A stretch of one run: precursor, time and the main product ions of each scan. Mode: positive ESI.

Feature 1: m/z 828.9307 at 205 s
- large (> 30 %): 341.1724
- medium (5–30 %): 226.1024 244.1144 245.1152 323.1609 342.1751 395.2213 406.2020 434.1976 435.2003 436.2502 526.2673 531.2538 616.3450 644.3400 645.3430 673.3388 674.3415

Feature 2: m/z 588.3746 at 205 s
- large (> 30 %): 120.0546 183.1292 211.1264 217.1164 245.1136 358.2041
- medium (5–30 %): 70.0320 86.0660 199.1622 218.1199 231.1539 246.1167 263.1252 324.2172 359.2073 441.3013 471.2917 588.3744

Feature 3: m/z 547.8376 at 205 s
- large (> 30 %): 183.1294 211.1268 229.1387 376.2076
- medium (5–30 %): 70.0319 86.0657 169.1127 231.1542 263.1249 313.6819 324.2170 327.6793 360.1821 362.2101 362.7118 376.7088 377.2122 432.7506

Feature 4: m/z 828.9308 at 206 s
- large (> 30 %): 341.1726
- medium (5–30 %): 115.0597 226.1023 244.1141 245.1159 323.1609 342.1753 395.2217 406.2025 434.1981 436.2500 526.2668 531.2538 616.3449 644.3403 645.3434 673.3391 674.3421

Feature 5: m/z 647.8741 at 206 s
- large (> 30 %): 263.1253 360.1829
- medium (5–30 %): 70.0321 183.1295 197.1101 211.1267 264.1287 312.1808 361.1862 440.2443 523.2852 541.2957
- small (≤ 5 %): 169.1124 195.0941 230.0971 296.1848 362.1884 542.2979

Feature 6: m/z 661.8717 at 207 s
- large (> 30 %): 245.0982
- medium (5–30 %): 70.0322 197.1098 246.1011 263.1252 296.1846 298.1644 342.1716 355.1530 360.1832 397.2376 455.2606 496.3093 497.3126 583.3220 584.3267
- small (≤ 5 %): 183.1292 398.2398

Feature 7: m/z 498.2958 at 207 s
- large (> 30 %): 116.0439 120.0546 171.1279 199.1259 217.1165 227.0859 245.1136 342.1713 427.2634 455.2603
- medium (5–30 %): 70.0319 86.0661 169.1129 195.0938 197.1089 226.1023 343.1757 456.2640

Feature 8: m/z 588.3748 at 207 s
- large (> 30 %): 183.1294 211.1266 263.1252
- medium (5–30 %): 70.0322 86.0659 212.1295 217.1162 245.1131 264.1281 324.2173 376.2147 586.3583
- small (≤ 5 %): 120.0547 126.0293 184.1326 306.2070 358.2037 473.2705

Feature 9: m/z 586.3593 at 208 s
- large (> 30 %): 183.1295 211.1265 263.1251
- medium (5–30 %): 70.0323 86.0658 184.1327 212.1298 264.1285 324.2178 376.2148 586.3586
- small (≤ 5 %): 120.0547 126.0292 217.1165 245.1132 306.2061 325.2202 473.2724

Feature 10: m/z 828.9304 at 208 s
- large (> 30 %): 341.1724
- medium (5–30 %): 226.1022 244.1140 245.1150 323.1612 342.1751 395.2221 406.2020 434.1983 435.2005 436.2503 526.2673 531.2542 616.3447 644.3405 645.3428 673.3382 674.3421

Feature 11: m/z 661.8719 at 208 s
- large (> 30 %): 245.0981
- medium (5–30 %): 70.0322 86.0657 120.0548 183.1295 229.1385 246.1016 263.1250 296.1841 298.1642 342.1710 360.1834 397.2385 455.2601 496.3088 497.3122 583.3234 584.3242

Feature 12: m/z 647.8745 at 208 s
- large (> 30 %): 263.1252 360.1832
- medium (5–30 %): 70.0322 183.1290 197.1100 211.1269 229.1388 264.1286 312.1799 361.1863 523.2841 541.2968
- small (≤ 5 %): 120.0551 169.1119 230.0974 296.1855 440.2459 542.2986

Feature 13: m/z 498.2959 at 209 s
- large (> 30 %): 70.0322 116.0436 120.0546 171.1279 197.1105 199.1259 342.1723 407.1873 429.2011
- medium (5–30 %): 86.0661 169.1124 217.1149 227.0859 245.1131 420.1960 427.2649 429.7027 455.2611

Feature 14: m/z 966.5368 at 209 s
- large (> 30 %): 360.1833
- medium (5–30 %): 263.1255 361.1863 381.2064 409.2023 480.2779 508.2737 509.2767 607.3444
- small (≤ 5 %): 169.1127 197.1103 264.1288 296.1854 310.1292 362.1889 410.2052 459.2553 608.3472

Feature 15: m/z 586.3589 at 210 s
- large (> 30 %): 183.1293 211.1265 263.1251
- medium (5–30 %): 70.0322 86.0659 169.1124 184.1326 212.1298 264.1279 324.2164 586.3588
- small (≤ 5 %): 110.0441 120.0548 129.0771 155.0594 217.1165 226.1388 376.2158

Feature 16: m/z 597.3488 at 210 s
- large (> 30 %): 86.0657 116.0439 226.1019 227.0867 297.1750 298.1653 342.1716 397.2375 455.2598 496.3092 497.3120 583.3228
- medium (5–30 %): 70.0322 101.0423 242.1353 296.1859 398.2411 593.3641

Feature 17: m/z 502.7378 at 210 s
- large (> 30 %): 120.0547 407.1873 407.6896 429.2017 429.7034 502.7384
- medium (5–30 %): 70.0326 287.1267 323.1574 358.6600 371.6684 380.6730 396.6948 420.1950 420.6982 430.2039 474.1984 480.7236

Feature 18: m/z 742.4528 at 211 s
- large (> 30 %): 155.0592 183.1295 211.1268 231.1547 324.2180 441.3022 625.3709 742.4521
- medium (5–30 %): 127.0613 284.1271 302.1386 371.2010 399.1960 442.3054 484.2887 512.2838 597.3750 626.3748

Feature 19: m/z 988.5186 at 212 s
- large (> 30 %): 988.5178
- medium (5–30 %): 360.1829 361.1865
- small (≤ 5 %): 120.0548 189.0678 263.1254 264.1292 362.1872 409.2017 480.2748 508.2734 509.2775 607.3415 841.4478 842.4508 944.4898 960.4556 961.4598

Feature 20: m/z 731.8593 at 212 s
- large (> 30 %): 263.1251
- medium (5–30 %): 70.0322 166.0649 209.0746 217.1165 226.1389 264.1287 326.1608 340.1225 714.3846 715.3866
- small (≤ 5 %): 129.0771 245.1134 360.1823 389.2112 459.2008 487.1977 585.3381

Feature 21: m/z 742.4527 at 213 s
- large (> 30 %): 155.0591 183.1294 211.1267 231.1540 324.2173 441.3016
- medium (5–30 %): 127.0614 169.1124 189.0676 229.1384 284.1267 302.1383 399.1959 442.3047 484.2879 512.2833 625.3700 742.4513

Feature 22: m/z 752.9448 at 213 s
- large (> 30 %): 263.1253 360.1832
- medium (5–30 %): 264.1285 361.1862 751.4384
- small (≤ 5 %): 70.0321 126.0293 195.0941 197.1099 211.1264 308.1856 362.1889 409.2387 459.2559 537.3011 638.3517 650.3879 733.4270

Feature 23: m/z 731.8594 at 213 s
- large (> 30 %): 169.1123 197.1100 263.1253
- medium (5–30 %): 70.0321 166.0649 211.1265 217.1161 226.1391 231.1549 264.1282 310.2009 340.1232 360.1833 559.3258 615.8707 616.3723 714.3839 715.3885

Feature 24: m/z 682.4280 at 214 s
- large (> 30 %): 86.0659 183.1294 185.1453 211.1270 213.1422 231.1543 404.7202 441.3015 461.2639 510.7999 511.3017 567.3430 567.8450
- medium (5–30 %): 229.1388 324.2180 360.1828 462.2714 553.3453

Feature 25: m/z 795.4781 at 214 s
- large (> 30 %): 211.1265 231.1547 280.1530 326.1609 393.2427 441.3021 795.4764
- medium (5–30 %): 86.0658 183.1296 199.0893 209.0750 308.1495 421.2385 439.2492 478.2617 680.3937 680.8945 736.9365

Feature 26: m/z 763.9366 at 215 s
- large (> 30 %): 360.1833 707.3926 707.8940
- medium (5–30 %): 70.0321 183.1294 211.1266 263.1254 361.1865 382.1669 708.3954 708.8971 763.9352
- small (≤ 5 %): 126.0294 264.1283 308.1853 362.1889 658.8655 659.3669

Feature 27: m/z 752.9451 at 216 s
- large (> 30 %): 263.1254 360.1832
- medium (5–30 %): 264.1287 361.1863 751.4378
- small (≤ 5 %): 70.0320 126.0296 183.1296 195.0940 197.1096 211.1269 308.1859 362.1891 409.2383 459.2549 537.3009 638.3520 650.3887

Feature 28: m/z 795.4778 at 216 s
- large (> 30 %): 86.0659 183.1296 211.1266 231.1545 280.1533 326.1612 393.2425 441.3023 795.4781
- medium (5–30 %): 199.0893 209.0745 227.0868 308.1495 421.2383 439.2502 478.2629 680.3939 680.8962

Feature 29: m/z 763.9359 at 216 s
- large (> 30 %): 360.1833 707.3926 707.8940
- medium (5–30 %): 70.0320 126.0295 183.1295 211.1265 263.1255 361.1864 382.1662 708.3951 708.8967 763.9352
- small (≤ 5 %): 86.0660 264.1284 308.1860 658.8643 659.3657

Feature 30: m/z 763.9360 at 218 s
- large (> 30 %): 360.1833 707.3925 707.8940
- medium (5–30 %): 70.0320 126.0294 183.1293 211.1264 263.1248 361.1863 382.1667 708.3958 708.8968 763.9347
- small (≤ 5 %): 86.0660 264.1278 308.1856 658.8646 659.3687

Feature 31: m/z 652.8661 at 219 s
- large (> 30 %): 116.0440 169.1124 310.1293 342.1726 381.2061 409.2016 455.2605 508.2738 583.3229
- medium (5–30 %): 226.1024 227.0868 245.1043 410.2052 427.2646 480.2775 509.2763 584.3251 607.3433

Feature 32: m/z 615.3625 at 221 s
- large (> 30 %): 70.0321 116.0440 120.0544 183.1292 195.0936 211.1270 217.1163 226.1022 227.0867 245.1134 342.1717 427.2643 455.2604 583.3238
- medium (5–30 %): 86.0658 169.1124 472.2884 584.3246

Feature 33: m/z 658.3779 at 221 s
- large (> 30 %): 245.0983 583.3241
- medium (5–30 %): 70.0323 86.0656 120.0546 183.1297 189.0680 195.0936 211.1275 217.1164 246.1013 342.1713 360.1842 427.2639 455.2608 472.2878 584.3253 638.3500

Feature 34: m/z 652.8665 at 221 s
- large (> 30 %): 70.0322 116.0440 120.0542 169.1124 197.1092 227.0860 245.1007 310.1295 342.1726 381.2054 409.2020 455.2608 508.2732 583.3237 584.3229
- medium (5–30 %): 86.0661 226.1038 244.1141

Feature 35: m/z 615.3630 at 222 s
- large (> 30 %): 70.0322 86.0659 116.0436 120.0549 169.1129 183.1299 195.0949 211.1260 217.1165 226.1027 227.0863 245.1134 342.1712 427.2646 455.2605 583.3231
- medium (5–30 %): 308.1852 472.2851

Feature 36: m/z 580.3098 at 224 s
- large (> 30 %): 70.0321 86.0660 169.1129 231.1542 424.2067
- medium (5–30 %): 84.0133 118.0601 167.0601 183.1299 195.0577 197.1096 213.0700 241.0662 263.1246 338.1266 478.2293 500.2831 500.9519

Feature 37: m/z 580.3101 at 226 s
- large (> 30 %): 70.0325 86.0658 169.1125 231.1543 263.1251
- medium (5–30 %): 118.0599 167.0604 195.0579 197.1100 213.0700 241.0670 338.1236 424.2064 433.8734 478.2285 500.2817

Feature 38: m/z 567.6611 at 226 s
- large (> 30 %): 86.0658 169.1126 197.1097 338.1254 437.1971
- medium (5–30 %): 70.0322 118.0601 170.1156 183.1299 211.1264 231.1542 241.0663 339.1276 404.7193 409.2020 438.1988 510.8021 511.3026

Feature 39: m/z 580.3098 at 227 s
- large (> 30 %): 70.0321 86.0658 118.0601 169.1126 231.1531 263.1252 424.2053
- medium (5–30 %): 110.0436 129.0767 167.0611 183.1292 195.0578 197.1100 213.0698 338.1268 478.2270 500.2820

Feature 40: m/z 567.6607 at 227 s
- large (> 30 %): 70.0320 86.0658 169.1123 338.1244 437.1973
- medium (5–30 %): 118.0597 170.1160 183.1290 197.1100 211.1263 213.0710 231.1533 263.1237 404.7196 409.2012 510.8008 511.3025 550.2872

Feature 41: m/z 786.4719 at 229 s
- large (> 30 %): 86.0658 183.1291 211.1265 231.1545 393.2433 441.3022 478.2613
- medium (5–30 %): 70.0325 189.0676 232.1568 280.1525 308.1496 324.2185 421.2375 552.3183 566.3171 566.8185 614.8447

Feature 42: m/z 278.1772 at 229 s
- large (> 30 %): 91.0244 105.0418 117.0434 155.0630 178.0575 179.0648 191.0662 203.0676 204.0744 205.0826 218.0920 233.1163
- medium (5–30 %): 115.0272 129.0447 192.0718 193.0812 217.0840 278.1772

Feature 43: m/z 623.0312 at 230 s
- large (> 30 %): 477.9855 540.0036 558.0154 623.0319
- medium (5–30 %): 189.0675 269.9236 289.9306 290.9152 331.9442 351.9502 393.9634 413.9700 415.9665 455.9828 457.9784 475.9898 541.0077
- small (≤ 5 %): 287.9354

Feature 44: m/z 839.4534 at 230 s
- large (> 30 %): 381.2063 409.2020 508.2734 509.2762 583.3223 607.3444
- medium (5–30 %): 169.1129 189.0674 227.0863 263.1270 310.1292 410.2051 455.2606 480.2775 489.2338 584.3251 608.3489 809.4261

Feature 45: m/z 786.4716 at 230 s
- large (> 30 %): 70.0323 86.0659 183.1288 189.0670 211.1270 231.1546 263.1252 360.1839 393.2422 441.3043 478.2610
- medium (5–30 %): 120.0536 127.0608 129.0762 155.0610 226.1030 229.1403 421.2357

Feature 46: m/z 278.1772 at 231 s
- large (> 30 %): 91.0242 105.0420 117.0432 155.0629 178.0571 179.0646 191.0660 203.0671 204.0740 205.0826 218.0911 233.1163
- medium (5–30 %): 115.0270 129.0453 192.0713 193.0813 217.0848 278.1770

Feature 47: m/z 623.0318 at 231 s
- large (> 30 %): 477.9849 540.0034 623.0313
- medium (5–30 %): 189.0672 289.9316 331.9441 351.9509 393.9635 413.9712 415.9670 455.9832 457.9789 475.9891 541.0068 558.0153
- small (≤ 5 %): 353.9474 373.9566 395.9581

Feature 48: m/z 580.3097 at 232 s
- large (> 30 %): 70.0322 110.0439 169.1127 226.1393 263.1255
- medium (5–30 %): 86.0660 120.0533 129.0772 166.0644 171.0558 181.0771 189.0685 197.1096 264.1273 266.1490 326.1602 577.3361 580.3179

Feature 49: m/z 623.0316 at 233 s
- large (> 30 %): 477.9853 540.0037 558.0146 623.0311
- medium (5–30 %): 189.0677 287.9351 289.9307 329.9487 331.9444 351.9509 353.9471 393.9640 413.9704 415.9658 455.9828 457.9784 475.9897 541.0068

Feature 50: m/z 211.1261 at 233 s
- large (> 30 %): 70.0317 86.0653 98.0307 114.0649 138.1035 154.0506 183.1294 211.1256
- medium (5–30 %): 111.9994 126.0512 127.0608 130.9762 153.0424 155.0568 155.1320 165.1172 166.0979 194.0992

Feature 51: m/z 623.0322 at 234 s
- large (> 30 %): 477.9856 540.0042 558.0154 623.0316
- medium (5–30 %): 269.9241 289.9310 290.9153 331.9443 351.9506 353.9484 393.9634 413.9708 415.9661 455.9827 457.9801 475.9896 541.0074
- small (≤ 5 %): 291.9267

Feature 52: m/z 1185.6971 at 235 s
- large (> 30 %): 601.3333 789.4166 997.6133 998.6163 1185.6958
- medium (5–30 %): 284.1825 318.1344 431.2232 488.2477 573.3393 602.3361 714.4216 771.4400 790.4203 827.5040 828.5079 884.5283 999.6182

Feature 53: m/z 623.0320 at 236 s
- large (> 30 %): 477.9858 540.0037 558.0149 623.0319
- medium (5–30 %): 269.9236 287.9359 289.9311 290.9167 331.9433 351.9514 393.9633 413.9699 415.9659 455.9832 457.9786 475.9893 541.0067
- small (≤ 5 %): 373.9569

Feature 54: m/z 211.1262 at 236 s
- large (> 30 %): 70.0326 98.0315 138.1034 154.0514 211.1257
- medium (5–30 %): 72.0109 86.0662 110.0322 114.0638 126.0535 127.0613 130.9773 139.1053 148.9896 153.0444 155.0553 158.0132 183.1300

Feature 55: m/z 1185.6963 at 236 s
- large (> 30 %): 601.3347 789.4165 790.4180 997.6123 998.6165 1185.6959
- medium (5–30 %): 284.1846 318.1343 431.2229 488.2465 573.3395 602.3420 714.4182 827.5045 884.5286 885.5321 969.6185 999.6149

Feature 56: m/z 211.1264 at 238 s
- large (> 30 %): 70.0320 98.0309 114.0640 138.1033 154.0508 183.1294 211.1256
- medium (5–30 %): 72.0107 86.0670 110.0403 111.9990 125.0466 127.0632 130.9760 137.0461 153.0439 155.1311 194.0986

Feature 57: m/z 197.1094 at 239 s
- large (> 30 %): 70.0314 98.0307 124.0869 154.0519 169.1117
- medium (5–30 %): 72.0474 98.9462 100.0470 111.9994 116.9591 124.9933 125.0459 136.9974 141.1141 153.0448 180.0817 195.0923 197.1105

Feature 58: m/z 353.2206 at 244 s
- large (> 30 %): 353.2211
- medium (5–30 %): 84.0492 110.0438 120.0546 129.0778 130.9760 161.0764 197.1084 203.0870 231.1088 235.1532 259.1534 335.2107 351.2069
- small (≤ 5 %): 145.0274 148.9901 182.0920 193.0767

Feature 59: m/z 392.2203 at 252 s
- large (> 30 %): 113.0324
- medium (5–30 %): 70.0317 86.0640 110.0439 114.0359 171.0424 197.1081 311.1326 390.2211
- small (≤ 5 %): 69.0004 83.0297 120.0522 129.0770 130.9786 136.0511 143.0936 187.0102 226.1343

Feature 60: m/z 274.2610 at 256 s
- large (> 30 %): 274.2597
- medium (5–30 %): 70.0309 88.0454 106.0575 233.1162 256.2473
- small (≤ 5 %): 81.0382 102.0622 105.0409 110.0411 115.0278 117.0411 148.9879 191.0620 212.2191 218.0909 235.1538 257.2481

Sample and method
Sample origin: Staphylococcus sp.
Mass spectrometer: impact HD
Study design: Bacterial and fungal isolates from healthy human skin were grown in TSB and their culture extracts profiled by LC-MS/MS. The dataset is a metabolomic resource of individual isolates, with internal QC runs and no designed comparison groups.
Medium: TSB
Material: culture extract of skin isolate
Extract: SPE HLB, 100% MeOH elution
Setting: human skin isolate
Project: Human Skin Microbiome Isolates
Keywords: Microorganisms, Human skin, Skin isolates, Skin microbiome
